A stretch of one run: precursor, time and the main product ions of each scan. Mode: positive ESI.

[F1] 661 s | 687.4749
peak_list = {117.0953: 10, 175.1364: 10, 389.2521: 12, 409.2690: 17, 438.2911: 18, 447.2943: 18, 467.3104: 15, 467.8138: 8, 496.3320: 13, 505.3360: 15, 525.3546: 11, 563.3800: 12, 621.4194: 14, 667.4579: 23, 667.7930: 26, 668.1274: 14, 679.4631: 17, 687.4751: 100}

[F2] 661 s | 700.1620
peak_list = {117.0956: 99, 175.1368: 83, 375.2366: 68, 389.2511: 75, 431.2820: 87, 433.2784: 77, 438.2897: 70, 447.2937: 100, 460.3040: 81, 467.3114: 73, 489.3232: 81, 491.3204: 72, 505.3359: 91, 549.3605: 71, 563.3779: 84, 621.4196: 85, 665.4448: 78, 679.4630: 100}

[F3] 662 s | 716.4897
peak_list = {117.0961: 6, 175.1365: 4, 389.2537: 4, 409.2676: 4, 419.2637: 4, 424.2740: 5, 438.2902: 4, 447.2941: 5, 453.2948: 5, 482.3161: 5, 505.3335: 4, 563.3768: 5, 621.4196: 4, 679.4612: 5, 709.4720: 5, 714.2312: 4, 714.4845: 4, 716.4896: 100}

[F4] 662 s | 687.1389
peak_list = {117.0963: 6, 175.1367: 5, 380.2477: 7, 389.2525: 8, 409.2704: 9, 438.2906: 9, 447.2944: 9, 467.3116: 8, 467.8127: 5, 496.3318: 7, 505.3365: 8, 525.3536: 5, 563.3757: 9, 621.4199: 9, 667.4562: 5, 667.7924: 5, 679.4601: 10, 687.1391: 100}

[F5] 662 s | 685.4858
peak_list = {117.0958: 46, 175.1369: 36, 380.2479: 45, 389.2524: 49, 409.2690: 48, 438.2903: 54, 438.7909: 29, 447.2943: 79, 467.3121: 51, 496.3315: 44, 505.3348: 65, 525.3518: 30, 563.3768: 60, 621.4189: 77, 679.4612: 73, 682.1320: 58, 682.4634: 100, 682.8026: 54}

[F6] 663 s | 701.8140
peak_list = {117.0953: 5, 402.2614: 4, 409.2693: 4, 431.2811: 6, 433.2784: 5, 438.2902: 5, 447.2932: 6, 460.3031: 5, 467.3100: 5, 489.3243: 5, 491.3201: 4, 505.3347: 5, 563.3763: 4, 607.4011: 4, 621.4191: 5, 665.4437: 5, 679.4612: 5, 701.8138: 100}

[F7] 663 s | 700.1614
peak_list = {117.0954: 100, 175.1372: 69, 389.2519: 68, 409.2694: 73, 431.2803: 74, 433.2779: 78, 438.2899: 79, 447.2934: 97, 460.3026: 74, 467.3101: 70, 489.3233: 80, 491.3195: 74, 505.3338: 81, 607.4045: 67, 621.4200: 76, 665.4435: 77, 679.4587: 93, 696.9637: 76}

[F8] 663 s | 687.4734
peak_list = {117.0961: 8, 175.1366: 6, 380.2493: 9, 389.2534: 12, 409.2697: 14, 438.2899: 14, 438.7919: 7, 447.2938: 13, 467.3102: 14, 467.8131: 6, 496.3296: 10, 505.3354: 11, 525.3538: 9, 563.3765: 11, 621.4194: 11, 679.4606: 14, 685.7068: 6, 687.4734: 100}

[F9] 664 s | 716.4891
peak_list = {117.0953: 4, 175.1365: 4, 389.2539: 4, 409.2693: 4, 419.2657: 4, 424.2736: 5, 438.2908: 5, 447.2944: 6, 453.2940: 6, 467.3086: 4, 482.3163: 5, 505.3345: 5, 511.3367: 4, 621.4163: 4, 679.4609: 5, 714.2322: 6, 714.4832: 5, 716.4895: 100}

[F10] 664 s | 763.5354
peak_list = {115.0799: 52, 117.0959: 100, 157.1268: 69, 175.1373: 89, 233.1774: 59, 389.2524: 53, 438.2901: 59, 439.2804: 62, 447.2948: 69, 467.3104: 52, 468.3025: 79, 497.3235: 62, 505.3353: 65, 563.3753: 52, 621.4197: 57, 679.4604: 60, 737.5008: 56, 760.5181: 57}

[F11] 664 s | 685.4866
peak_list = {117.0957: 68, 175.1368: 48, 380.2497: 50, 389.2529: 82, 409.2684: 70, 438.2891: 85, 447.2943: 100, 467.3113: 78, 467.8136: 38, 496.3302: 65, 505.3345: 98, 525.3529: 49, 554.3734: 37, 563.3763: 82, 621.4176: 92, 679.4591: 98, 680.4644: 43, 682.4620: 37}

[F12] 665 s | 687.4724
peak_list = {117.0959: 8, 175.1367: 6, 380.2488: 10, 389.2520: 12, 409.2686: 13, 438.2899: 14, 438.7915: 7, 447.2943: 15, 467.3100: 15, 496.3316: 11, 505.3362: 11, 525.3538: 8, 563.3769: 10, 621.4189: 11, 679.4612: 14, 685.7076: 7, 685.9565: 6, 687.4729: 100}

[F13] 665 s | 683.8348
peak_list = {117.0959: 59, 175.1371: 47, 233.1782: 37, 380.2475: 55, 389.2524: 74, 409.2684: 86, 438.2899: 91, 438.7920: 38, 447.2941: 100, 467.3097: 83, 467.8120: 44, 496.3313: 67, 505.3349: 89, 525.3522: 56, 554.3715: 38, 563.3780: 70, 621.4191: 91, 679.4609: 99}

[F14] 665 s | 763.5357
peak_list = {117.0957: 100, 157.1265: 65, 175.1366: 91, 233.1786: 68, 409.2681: 64, 410.2602: 57, 447.2934: 65, 468.3015: 71, 496.3311: 58, 497.3226: 68, 505.3346: 67, 525.3530: 57, 526.3412: 61, 621.4191: 67, 679.4601: 77, 681.4404: 61, 737.5059: 60, 760.1777: 70}

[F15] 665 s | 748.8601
peak_list = {117.0961: 100, 157.1261: 52, 175.1369: 79, 389.2546: 50, 405.2475: 50, 409.2689: 53, 446.2889: 57, 447.2930: 70, 467.3132: 48, 475.3055: 50, 504.3261: 57, 563.3781: 49, 621.4194: 64, 679.4626: 53, 695.4548: 55, 737.5010: 55, 745.5032: 55, 745.8423: 71}

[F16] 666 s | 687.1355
peak_list = {117.0952: 5, 380.2470: 6, 389.2518: 7, 409.2669: 8, 438.2889: 8, 438.7904: 4, 447.2928: 9, 467.3085: 8, 467.8104: 4, 496.3297: 6, 496.8324: 3, 505.3332: 8, 525.3513: 5, 563.3754: 8, 621.4166: 9, 679.4581: 9, 680.4634: 3, 687.1362: 100}

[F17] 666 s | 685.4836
peak_list = {117.0955: 53, 175.1364: 48, 380.2476: 49, 389.2514: 70, 409.2678: 62, 438.2882: 64, 438.7888: 34, 447.2921: 100, 467.3090: 67, 467.8109: 34, 496.3288: 53, 496.8327: 33, 505.3340: 86, 525.3494: 40, 563.3757: 74, 621.4166: 84, 679.4583: 95, 680.4611: 36}

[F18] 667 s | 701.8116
peak_list = {117.0951: 5, 389.2515: 5, 402.2615: 4, 409.2667: 4, 431.2800: 4, 433.2779: 5, 438.2884: 4, 447.2934: 6, 460.3011: 4, 467.3100: 5, 489.3220: 4, 491.3191: 4, 505.3328: 4, 563.3743: 4, 621.4149: 4, 665.4437: 4, 679.4568: 5, 701.8112: 100}

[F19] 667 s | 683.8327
peak_list = {117.0949: 53, 175.1364: 41, 380.2466: 57, 389.2513: 82, 409.2674: 77, 438.2894: 72, 438.7898: 38, 447.2922: 100, 467.3101: 80, 467.8121: 36, 496.3301: 58, 496.8312: 36, 505.3333: 90, 525.3491: 51, 563.3745: 74, 621.4163: 86, 679.4581: 96, 680.4605: 37}

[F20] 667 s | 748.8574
peak_list = {117.0948: 100, 157.1264: 54, 175.1360: 79, 405.2452: 61, 417.2651: 82, 438.2884: 64, 446.2859: 68, 447.2926: 79, 467.3098: 52, 504.3249: 60, 505.3329: 63, 562.3683: 50, 563.3724: 64, 621.4147: 63, 679.4565: 65, 695.4551: 48, 737.5005: 62, 745.8387: 54}

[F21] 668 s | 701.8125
peak_list = {117.0956: 5, 389.2530: 5, 402.2613: 5, 409.2678: 5, 431.2810: 6, 433.2781: 5, 438.2917: 5, 447.2935: 6, 460.3021: 6, 467.3095: 5, 489.3222: 4, 496.3306: 5, 505.3361: 5, 563.3766: 5, 621.4172: 4, 665.4422: 5, 679.4630: 5, 701.8133: 100}

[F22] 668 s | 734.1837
peak_list = {117.0956: 77, 175.1366: 55, 424.2741: 52, 438.2881: 58, 447.2930: 68, 453.2921: 63, 467.3098: 61, 482.3136: 61, 505.3337: 51, 511.3329: 56, 621.4169: 62, 679.4611: 64, 686.8032: 63, 687.1350: 57, 709.4709: 50, 730.8270: 74, 731.1631: 100, 731.4987: 63}

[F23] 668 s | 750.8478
peak_list = {117.0959: 7, 388.2434: 5, 389.2526: 5, 409.2677: 6, 417.2656: 6, 438.2874: 6, 446.2872: 6, 447.2924: 6, 467.3072: 5, 475.3077: 6, 504.3261: 6, 505.3333: 6, 562.3698: 5, 563.3751: 5, 621.4164: 5, 679.4611: 5, 737.5013: 6, 750.8445: 100}

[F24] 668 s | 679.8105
peak_list = {115.0798: 28, 117.0953: 70, 157.1261: 30, 175.1366: 67, 233.1780: 35, 371.2437: 33, 380.2483: 40, 389.2519: 71, 409.2705: 49, 438.2901: 62, 447.2938: 100, 467.3091: 53, 496.3321: 43, 505.3359: 91, 525.3501: 37, 563.3759: 78, 621.4189: 85, 677.4084: 29}

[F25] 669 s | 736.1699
peak_list = {117.0955: 8, 395.2519: 5, 409.2686: 6, 424.2739: 7, 438.2899: 9, 447.2936: 7, 453.2953: 7, 467.3090: 9, 482.3160: 8, 496.3329: 5, 505.3330: 5, 511.3349: 7, 540.3567: 5, 563.3759: 6, 569.3774: 6, 679.4602: 6, 709.4685: 6, 736.1713: 100}

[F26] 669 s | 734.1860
peak_list = {117.0960: 82, 175.1379: 88, 361.2228: 57, 389.2546: 58, 419.2638: 77, 424.2758: 71, 447.2939: 100, 467.3113: 68, 477.3038: 64, 505.3380: 69, 511.3367: 57, 621.4217: 61, 651.4279: 59, 679.4614: 67, 686.8055: 64, 687.1426: 58, 709.4756: 84, 731.1675: 58}

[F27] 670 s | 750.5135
peak_list = {117.0960: 5, 175.1380: 4, 389.2517: 4, 409.2695: 4, 417.2677: 4, 438.2901: 5, 446.2881: 6, 447.2935: 5, 467.3107: 4, 475.3087: 4, 496.3333: 4, 504.3307: 5, 533.3495: 4, 563.3776: 4, 621.4205: 5, 679.4614: 4, 737.5014: 5, 750.5134: 100}

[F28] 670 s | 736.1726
peak_list = {117.0957: 8, 175.1379: 6, 380.2487: 6, 389.2517: 6, 409.2686: 8, 419.2633: 6, 424.2756: 8, 438.2906: 6, 447.2964: 7, 453.2952: 10, 467.3101: 7, 482.3174: 8, 505.3392: 6, 511.3365: 7, 621.4208: 6, 679.4609: 6, 709.4728: 6, 736.1730: 100}

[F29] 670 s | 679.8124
peak_list = {117.0957: 69, 157.1263: 27, 175.1375: 52, 186.1285: 34, 233.1788: 35, 371.2416: 25, 380.2496: 41, 389.2535: 66, 409.2710: 46, 438.2904: 58, 447.2938: 100, 467.3147: 48, 496.3302: 36, 496.8314: 25, 505.3371: 74, 525.3547: 27, 563.3774: 68, 621.4214: 72}

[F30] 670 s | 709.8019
peak_list = {157.1239: 3, 175.1364: 3, 496.3299: 4, 686.7311: 4, 686.8054: 87, 687.1399: 100, 687.4738: 70, 687.8067: 33, 688.1439: 15, 705.8140: 4, 706.1509: 22, 706.4869: 26, 706.8201: 20, 707.1525: 11, 707.4742: 15, 707.7211: 17, 707.9740: 16, 708.2211: 10}

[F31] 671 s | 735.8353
peak_list = {117.0957: 5, 389.2516: 4, 395.2532: 4, 409.2687: 4, 419.2613: 4, 424.2734: 5, 438.2902: 4, 447.2927: 4, 453.2930: 5, 467.3096: 4, 482.3155: 6, 496.3303: 4, 505.3337: 4, 511.3359: 4, 569.3788: 4, 679.4608: 4, 709.4684: 5, 735.8353: 100}

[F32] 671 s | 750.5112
peak_list = {99.0847: 4, 117.0948: 4, 388.2449: 4, 389.2512: 4, 409.2691: 4, 417.2660: 4, 438.2898: 4, 446.2878: 5, 447.2931: 4, 475.3077: 5, 496.3321: 3, 504.3264: 4, 505.3351: 4, 621.4173: 4, 679.4575: 4, 695.4531: 4, 737.5005: 4, 750.5101: 100}

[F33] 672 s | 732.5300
peak_list = {117.0956: 80, 175.1362: 91, 395.2511: 86, 409.2691: 59, 419.2627: 60, 424.2717: 93, 438.2895: 74, 447.2924: 85, 453.2948: 100, 467.3115: 68, 482.3149: 82, 496.3311: 61, 505.3313: 63, 511.3330: 80, 540.3563: 64, 563.3754: 64, 679.4575: 81, 709.4679: 67}

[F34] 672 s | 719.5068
peak_list = {117.0952: 39, 175.1365: 26, 433.2758: 23, 447.2932: 28, 460.3012: 24, 467.3090: 27, 489.3238: 22, 491.3183: 23, 621.4218: 23, 665.4440: 23, 679.4608: 21, 701.4776: 29, 701.8098: 29, 716.1522: 62, 716.4890: 100, 716.8200: 69, 717.1516: 25, 717.4941: 24}

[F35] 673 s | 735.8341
peak_list = {117.0945: 4, 389.2505: 4, 395.2509: 4, 409.2672: 3, 419.2600: 4, 424.2714: 4, 438.2892: 4, 447.2918: 5, 453.2935: 5, 467.3092: 5, 477.3034: 3, 482.3146: 6, 505.3344: 4, 511.3368: 4, 651.4282: 4, 679.4592: 4, 709.4675: 3, 735.8341: 100}

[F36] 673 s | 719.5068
peak_list = {117.0953: 59, 175.1367: 48, 389.2494: 41, 431.2797: 40, 433.2790: 42, 438.2859: 44, 447.2932: 50, 460.3019: 39, 467.3104: 37, 489.3241: 52, 491.3161: 44, 496.3296: 41, 505.3321: 50, 563.3731: 39, 679.4581: 49, 716.1500: 59, 716.4883: 100, 716.8192: 48}

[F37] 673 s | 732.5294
peak_list = {117.0953: 100, 175.1362: 79, 389.2528: 71, 395.2524: 72, 419.2600: 75, 424.2735: 85, 438.2878: 73, 447.2944: 76, 453.2937: 85, 467.3087: 71, 477.3027: 67, 482.3128: 85, 505.3340: 69, 511.3352: 69, 540.3557: 73, 621.4155: 79, 679.4569: 83, 709.4674: 78}

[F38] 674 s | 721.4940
peak_list = {117.0944: 7, 389.2532: 6, 402.2601: 5, 409.2692: 7, 431.2803: 8, 438.2903: 7, 447.2926: 7, 460.3008: 8, 467.3084: 6, 489.3209: 6, 491.3173: 5, 505.3340: 7, 563.3726: 6, 621.4188: 6, 665.4413: 5, 679.4592: 6, 701.8098: 6, 721.4932: 100}

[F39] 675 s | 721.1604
peak_list = {117.0946: 5, 375.2356: 4, 389.2522: 4, 402.2616: 4, 409.2676: 4, 431.2795: 5, 438.2882: 6, 447.2927: 5, 460.3008: 5, 467.3093: 5, 489.3227: 6, 496.3309: 4, 505.3323: 5, 518.3440: 4, 621.4166: 5, 665.4430: 4, 679.4560: 4, 721.1598: 100}

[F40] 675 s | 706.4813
peak_list = {117.0946: 8, 389.2509: 8, 409.2684: 8, 438.2888: 9, 447.2917: 8, 467.3101: 11, 505.3356: 9, 525.3543: 8, 563.3767: 8, 621.4179: 9, 679.4597: 9, 686.8019: 31, 687.1367: 30, 687.4697: 19, 687.8061: 8, 703.2211: 8, 703.4760: 11, 706.4844: 100}

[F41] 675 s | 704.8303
peak_list = {117.0955: 10, 409.2661: 12, 438.2909: 12, 447.2906: 12, 467.3094: 13, 505.3340: 12, 621.4165: 11, 679.4593: 13, 686.8035: 25, 687.1381: 26, 687.4719: 14, 701.4760: 61, 701.8131: 100, 702.1468: 58, 702.4803: 29, 702.8135: 12, 702.9778: 10, 703.2255: 12}

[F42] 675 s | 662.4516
peak_list = {117.0939: 86, 157.1233: 64, 175.1364: 73, 226.9520: 67, 410.2595: 63, 424.2782: 74, 467.3084: 66, 475.3080: 71, 482.3159: 64, 496.3280: 71, 504.3279: 67, 505.3321: 67, 554.3705: 70, 563.3735: 92, 577.3734: 66, 659.4413: 66, 659.9318: 82, 660.4368: 100}

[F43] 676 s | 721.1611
peak_list = {117.0952: 4, 375.2367: 4, 389.2520: 4, 402.2607: 4, 409.2681: 4, 431.2819: 5, 433.2785: 4, 438.2892: 5, 447.2927: 5, 460.3029: 5, 467.3108: 4, 489.3198: 4, 496.3294: 4, 505.3359: 5, 563.3743: 4, 621.4185: 4, 679.4594: 5, 721.1614: 100}

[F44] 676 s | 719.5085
peak_list = {117.0955: 83, 175.1368: 98, 389.2515: 79, 431.2817: 92, 433.2787: 77, 438.2905: 94, 447.2938: 100, 460.3029: 90, 467.3096: 85, 489.3234: 80, 491.3196: 79, 496.3328: 72, 505.3351: 83, 563.3792: 82, 607.4046: 75, 621.4170: 81, 665.4438: 91, 679.4592: 93}

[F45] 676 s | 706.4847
peak_list = {117.0953: 7, 380.2493: 6, 389.2527: 7, 409.2696: 8, 438.2899: 10, 438.7920: 5, 447.2942: 8, 467.3099: 9, 496.3324: 7, 505.3349: 7, 525.3514: 6, 563.3757: 7, 621.4180: 7, 679.4594: 8, 686.8032: 12, 687.1386: 13, 687.4699: 6, 706.4851: 100}

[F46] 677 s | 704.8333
peak_list = {117.0952: 27, 389.2510: 31, 409.2688: 27, 438.2911: 37, 447.2929: 47, 467.3089: 36, 496.3305: 29, 505.3336: 35, 563.3768: 31, 621.4186: 32, 679.4598: 38, 686.8043: 41, 687.1371: 32, 701.4788: 64, 701.8129: 100, 702.1485: 74, 702.4845: 35, 703.2258: 27}

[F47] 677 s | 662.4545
peak_list = {117.0938: 58, 133.0889: 44, 175.1372: 100, 226.9540: 49, 409.2665: 43, 468.3047: 53, 475.3054: 44, 496.3427: 43, 512.3358: 43, 518.3419: 43, 519.3381: 45, 554.3735: 44, 649.4312: 48, 659.2003: 72, 659.4446: 51, 659.9326: 55, 660.1968: 77, 660.4397: 55}

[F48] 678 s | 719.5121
peak_list = {117.0957: 100, 175.1374: 67, 389.2530: 72, 402.2629: 72, 409.2702: 80, 431.2837: 83, 433.2812: 89, 438.2913: 79, 447.2950: 94, 460.3048: 70, 467.3135: 68, 489.3243: 69, 496.3342: 77, 505.3387: 73, 563.3802: 80, 621.4193: 70, 665.4492: 66, 679.4632: 77}

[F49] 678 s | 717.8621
peak_list = {117.0962: 99, 175.1373: 79, 375.2387: 73, 402.2628: 79, 409.2710: 96, 431.2836: 94, 433.2818: 74, 438.2903: 80, 447.2961: 90, 460.3045: 100, 467.3114: 90, 489.3254: 87, 496.3320: 83, 505.3361: 87, 563.3802: 74, 621.4197: 78, 665.4498: 79, 679.4650: 88}

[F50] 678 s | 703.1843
peak_list = {117.0960: 54, 175.1381: 50, 380.2506: 65, 389.2547: 71, 409.2697: 75, 438.2919: 95, 438.7942: 39, 447.2952: 76, 467.3136: 79, 467.8141: 44, 496.3352: 78, 505.3369: 71, 525.3543: 47, 554.3751: 38, 563.3777: 70, 621.4207: 67, 679.4637: 89, 701.4814: 100}

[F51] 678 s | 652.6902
peak_list = {89.0664: 4, 177.1195: 4, 226.9582: 4, 381.2422: 3, 389.2525: 4, 425.2721: 4, 439.2887: 5, 446.2930: 5, 461.2941: 4, 468.2984: 3, 497.3261: 4, 526.3412: 4, 540.3539: 4, 541.3528: 3, 548.3563: 4, 649.4395: 8, 649.6812: 4, 652.6894: 100}

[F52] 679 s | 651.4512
peak_list = {99.0874: 33, 117.0960: 47, 410.2628: 42, 417.2659: 37, 424.2765: 34, 425.2732: 34, 439.2831: 43, 446.2841: 42, 447.2912: 34, 489.3245: 34, 497.3175: 34, 599.3986: 34, 648.4377: 79, 648.6784: 41, 649.1827: 69, 649.4293: 100, 649.9277: 37, 651.4418: 43}

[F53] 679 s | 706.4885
peak_list = {117.0963: 5, 175.1375: 4, 380.2498: 5, 389.2541: 6, 409.2702: 8, 438.2920: 9, 438.7930: 4, 447.2958: 8, 467.3123: 9, 467.8139: 4, 496.3344: 7, 505.3367: 7, 525.3563: 5, 554.3754: 4, 563.3802: 6, 621.4214: 7, 679.4632: 9, 706.4885: 100}

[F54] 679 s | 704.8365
peak_list = {117.0961: 67, 175.1375: 46, 380.2519: 42, 389.2557: 70, 409.2702: 78, 438.2923: 79, 438.7937: 40, 447.2964: 100, 467.3125: 74, 467.8144: 45, 496.3339: 72, 505.3376: 78, 525.3527: 42, 554.3751: 42, 563.3793: 71, 621.4218: 83, 679.4632: 89, 701.8160: 56}

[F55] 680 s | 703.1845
peak_list = {117.0960: 49, 175.1377: 41, 380.2493: 64, 389.2548: 63, 409.2714: 80, 438.2918: 100, 438.7932: 40, 447.2954: 92, 467.3122: 78, 467.8132: 44, 496.3335: 70, 505.3378: 80, 525.3544: 62, 554.3756: 43, 563.3792: 72, 621.4210: 74, 679.4622: 82, 701.4830: 43}

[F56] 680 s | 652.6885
peak_list = {133.0924: 7, 371.2441: 4, 402.2667: 4, 410.2644: 4, 439.2872: 5, 460.3111: 4, 461.2970: 4, 489.3254: 4, 505.3258: 4, 511.3414: 4, 525.3558: 4, 533.3535: 4, 548.3589: 4, 554.3783: 4, 613.4105: 4, 620.4199: 5, 621.4247: 4, 652.6888: 100}

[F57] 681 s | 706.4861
peak_list = {117.0954: 5, 175.1369: 4, 186.1279: 3, 380.2486: 6, 389.2529: 6, 409.2692: 7, 438.2894: 8, 447.2935: 8, 467.3101: 8, 467.8121: 4, 496.3311: 7, 505.3352: 6, 525.3519: 5, 554.3726: 4, 563.3765: 7, 621.4174: 7, 679.4586: 8, 706.4856: 100}

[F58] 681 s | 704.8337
peak_list = {117.0954: 59, 175.1366: 51, 186.1279: 36, 380.2469: 51, 389.2521: 68, 409.2687: 73, 438.2899: 87, 438.7915: 42, 447.2939: 100, 467.3120: 77, 467.8125: 44, 496.3304: 69, 505.3358: 82, 525.3520: 50, 554.3723: 36, 563.3770: 78, 621.4185: 87, 679.4603: 96}

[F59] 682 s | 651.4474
peak_list = {175.1371: 44, 389.2440: 50, 424.2711: 42, 438.2891: 42, 446.2849: 51, 447.3002: 55, 467.3103: 46, 496.3279: 43, 504.3292: 43, 505.3293: 49, 525.3538: 71, 547.3629: 46, 583.3938: 44, 612.4150: 44, 648.1069: 42, 648.4379: 100, 649.4388: 70, 651.4409: 44}

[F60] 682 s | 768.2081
peak_list = {117.0956: 100, 157.1264: 58, 175.1374: 86, 417.2668: 57, 438.2879: 61, 446.2882: 66, 447.2942: 72, 475.3103: 58, 496.3309: 63, 504.3267: 82, 505.3343: 57, 533.3485: 59, 563.3762: 58, 679.4618: 57, 737.5009: 77, 764.8508: 66, 765.1849: 58, 765.5247: 64}

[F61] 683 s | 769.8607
peak_list = {117.0952: 6, 175.1364: 3, 388.2485: 3, 389.2541: 4, 409.2684: 3, 417.2678: 4, 438.2880: 4, 446.2866: 4, 447.2945: 4, 475.3098: 4, 496.3320: 4, 504.3301: 4, 505.3354: 4, 563.3787: 4, 695.4578: 3, 737.5020: 4, 753.4976: 4, 769.8602: 100}

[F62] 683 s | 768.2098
peak_list = {117.0951: 100, 157.1274: 48, 175.1367: 61, 233.1776: 58, 409.2694: 50, 417.2677: 61, 438.2919: 62, 446.2880: 86, 447.2935: 58, 475.3088: 71, 504.3296: 50, 505.3381: 62, 562.3690: 51, 563.3734: 51, 621.4195: 50, 679.4595: 82, 695.4563: 54, 737.5057: 52}

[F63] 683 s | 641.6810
peak_list = {117.0953: 5, 133.0912: 4, 175.1372: 4, 359.2232: 3, 395.2494: 4, 439.2779: 4, 446.2851: 7, 447.2866: 4, 468.3033: 4, 489.3308: 4, 490.3239: 3, 497.3242: 4, 504.3200: 4, 525.3554: 4, 583.3885: 3, 599.3948: 4, 638.1680: 3, 641.6803: 100}

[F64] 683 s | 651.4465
peak_list = {117.0949: 70, 226.9574: 53, 389.2476: 58, 409.2686: 55, 438.2924: 100, 447.2907: 53, 467.3124: 91, 467.8156: 55, 489.3178: 69, 496.3351: 70, 525.3508: 52, 554.8774: 67, 563.3719: 96, 569.3831: 54, 577.3855: 66, 648.4345: 59, 649.4323: 74, 651.4406: 86}

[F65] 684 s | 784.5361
peak_list = {117.0960: 4, 157.1268: 4, 175.1368: 5, 389.2517: 4, 409.2686: 5, 438.2891: 5, 439.2832: 6, 467.3121: 4, 468.3018: 5, 497.3204: 4, 526.3449: 6, 555.3632: 5, 563.3777: 4, 584.3922: 4, 621.4188: 5, 679.4629: 5, 737.5027: 4, 784.5365: 100}

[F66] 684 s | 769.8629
peak_list = {99.0857: 4, 117.0956: 4, 388.2464: 4, 389.2520: 4, 409.2693: 5, 417.2663: 4, 446.2896: 4, 447.2940: 5, 475.3094: 6, 496.3313: 4, 504.3284: 5, 505.3366: 5, 533.3514: 5, 562.3732: 4, 563.3804: 4, 679.4622: 4, 737.5059: 4, 769.8624: 100}

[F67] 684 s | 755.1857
peak_list = {117.0957: 6, 395.2565: 4, 409.2717: 6, 419.2628: 5, 424.2743: 5, 438.2906: 5, 447.2943: 5, 453.2980: 7, 467.3134: 4, 511.3385: 4, 540.3566: 5, 679.4625: 5, 706.1544: 5, 706.4883: 8, 706.8224: 5, 709.4725: 4, 737.5042: 5, 755.1859: 100}

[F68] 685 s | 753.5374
peak_list = {117.0961: 98, 175.1367: 77, 233.1785: 65, 424.2722: 96, 438.2894: 67, 447.2928: 65, 453.2949: 73, 467.3157: 67, 482.3185: 67, 511.3396: 79, 679.4630: 65, 706.1514: 100, 706.4858: 99, 706.8196: 67, 737.5047: 78, 750.1891: 65, 750.5169: 94, 750.8495: 67}

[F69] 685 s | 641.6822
peak_list = {99.0857: 4, 133.0892: 5, 389.2437: 5, 438.2932: 5, 447.2868: 5, 453.2968: 4, 460.3083: 4, 467.3079: 4, 489.3254: 5, 496.3358: 5, 504.3309: 4, 511.3393: 5, 518.3367: 4, 534.3372: 5, 548.3511: 4, 554.3819: 5, 639.3949: 5, 641.6820: 100}

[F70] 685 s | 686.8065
peak_list = {87.0498: 8, 99.0856: 9, 117.0961: 14, 175.1369: 10, 186.1271: 7, 380.2508: 7, 389.2523: 11, 409.2729: 7, 438.2917: 13, 447.2982: 9, 467.3129: 12, 496.3349: 11, 505.3348: 11, 563.3799: 8, 621.4196: 11, 679.4655: 11, 685.2118: 7, 686.8070: 100}

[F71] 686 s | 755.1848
peak_list = {117.0958: 6, 175.1361: 4, 395.2531: 5, 424.2759: 4, 447.2934: 5, 453.2959: 5, 467.3112: 5, 482.3166: 6, 496.3320: 4, 505.3348: 4, 511.3383: 4, 540.3587: 4, 679.4590: 4, 706.1544: 5, 706.4887: 7, 706.8207: 4, 737.5015: 4, 755.1846: 100}

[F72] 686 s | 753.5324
peak_list = {117.0954: 60, 175.1368: 45, 409.2690: 46, 419.2609: 56, 424.2750: 52, 447.2952: 48, 453.2947: 52, 467.3089: 50, 482.3158: 52, 511.3370: 57, 540.3560: 55, 563.3792: 48, 679.4589: 46, 706.1526: 52, 706.4868: 100, 706.8218: 51, 737.5010: 48, 750.5118: 69}

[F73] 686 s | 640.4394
peak_list = {117.0945: 55, 175.1369: 65, 380.2404: 61, 389.2397: 51, 438.2971: 51, 446.2835: 51, 453.2984: 59, 467.3078: 77, 467.8092: 59, 476.2950: 51, 496.3344: 76, 504.3281: 56, 518.3386: 52, 525.3532: 57, 547.3640: 62, 554.3741: 100, 621.4131: 89, 637.4193: 61}

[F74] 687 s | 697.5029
peak_list = {117.0955: 100, 175.1369: 53, 380.2473: 53, 389.2520: 64, 409.2688: 60, 438.2889: 98, 447.2956: 100, 467.3099: 71, 467.8103: 42, 496.3273: 51, 505.3343: 74, 525.3526: 59, 554.3749: 51, 563.3765: 55, 621.4182: 63, 679.4617: 60, 695.2298: 45, 695.4771: 67}

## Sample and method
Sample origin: Mus musculus
Mass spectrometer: impact
Infection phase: post
Extract: 50% methanol
Treatment: Trypanosoma cruzi infection (CL+Luc)
Latitude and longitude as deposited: 32.84 N, 117.26 W
Material: feces
Time: day 14 post-infection
Method: LC-MS C18 positive ESI, maXis Impact
Health: Chagas disease (infected)
